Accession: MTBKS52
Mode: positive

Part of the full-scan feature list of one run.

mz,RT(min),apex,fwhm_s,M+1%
117.962,14.23,1.4e1,10,-
507.278,14.24,4.1e1,4,-
110.019,14.24,2.3e1,4,-
101.073,14.24,2.2e1,3,-
137.979,14.24,1.7e1,5,-
541.197,14.25,1.2e2,14,-
140.999,14.25,4.4e1,6,-
1045.472,14.25,1.4e1,5,-
139.996,14.26,9.7e1,4,-
711.478,14.26,7.8e1,4,62
290.618,14.26,7.3e1,3,-
536.184,14.26,3.8e1,4,-
269.091,14.26,1.8e1,7,-
302.989,14.27,1.1e2,9,-
578.206,14.27,9.8e1,9,-
143.966,14.27,4.8e1,8,-
987.543,14.27,1.2e2,8,43
599.424,14.27,7.8e1,7,-
487.369,14.27,4.7e1,4,-
1023.467,14.27,3.7e1,10,-
115.967,14.27,3.0e1,4,-
1123.428,14.27,1.3e1,4,-
304.977,14.28,4.8e1,11,-
673.422,14.28,2.2e1,6,-
101.084,14.28,1.3e1,5,-
302.985,14.29,1.1e2,7,-
536.199,14.29,4.1e1,5,-
712.186,14.30,1.2e1,4,-
270.107,14.31,9.1e1,5,-
543.199,14.31,3.2e1,5,-
618.578,14.31,2.0e1,4,-
113.961,14.31,1.0e1,5,-
466.273,14.32,1.1e2,10,-
988.532,14.32,5.2e1,5,-
1022.485,14.32,3.1e1,10,-
527.250,14.33,6.9e1,4,-
115.973,14.33,3.1e1,5,-
596.600,14.33,2.5e1,5,-
597.395,14.33,1.9e1,4,-
223.998,14.34,7.1e1,13,-
313.262,14.34,4.0e1,2,-
562.529,14.34,3.2e1,4,-
137.972,14.34,1.5e1,5,-
480.454,14.35,3.9e1,5,-
1022.461,14.35,2.3e1,5,-
580.239,14.36,3.6e1,6,-
578.197,14.37,7.5e1,4,-
140.996,14.37,4.9e1,6,-
494.472,14.37,3.2e1,9,-
506.487,14.37,3.1e1,9,-
578.587,14.37,2.7e1,4,-
608.617,14.37,2.1e1,5,-
616.587,14.37,1.9e1,4,-
141.982,14.38,6.2e1,7,-
110.022,14.38,2.7e1,6,-
464.429,14.38,1.8e1,5,-
245.885,14.38,1.6e1,3,-
540.212,14.38,6.6e1,7,-
630.603,14.38,1.6e1,5,-
647.623,14.38,1.4e1,6,-
542.497,14.38,1.2e1,5,-
186.987,14.39,3.2e1,4,-
508.493,14.40,3.6e1,4,-
243.890,14.40,3.5e1,5,-
452.431,14.40,2.5e1,4,-
581.580,14.40,1.9e1,4,-
440.439,14.41,2.1e1,4,-
578.217,14.42,5.8e1,4,-
524.537,14.42,2.3e1,4,-
574.546,14.42,2.1e1,6,-
476.410,14.42,1.1e1,7,-
609.248,14.42,8.5e0,6,-
644.654,14.43,1.6e1,5,-
625.632,14.43,1.0e1,5,-
566.558,14.43,2.9e1,4,-
548.515,14.43,2.8e1,6,-
641.113,14.43,2.0e1,5,-
603.589,14.43,1.2e1,4,-
145.962,14.45,3.0e1,7,-
532.499,14.45,2.4e1,3,-
100.010,14.45,2.0e1,5,-
523.493,14.45,9.1e0,3,-
141.000,14.46,6.2e1,19,-
564.531,14.46,2.5e1,5,-
628.550,14.46,1.7e1,4,-
138.977,14.46,1.6e1,4,-
541.204,14.47,6.3e1,6,-
243.885,14.47,3.6e1,4,-
633.607,14.47,1.6e1,4,-
101.014,14.47,1.0e1,6,-
576.554,14.48,2.5e1,8,-
619.600,14.48,1.3e1,4,-
145.957,14.49,3.2e1,5,-
115.966,14.49,2.1e1,6,-
417.253,14.49,4.5e1,8,-
552.553,14.49,3.6e1,5,-
110.017,14.49,2.7e1,7,-
182.969,14.50,8.8e1,21,-
113.019,14.50,4.0e1,21,-
538.548,14.50,3.3e1,4,-
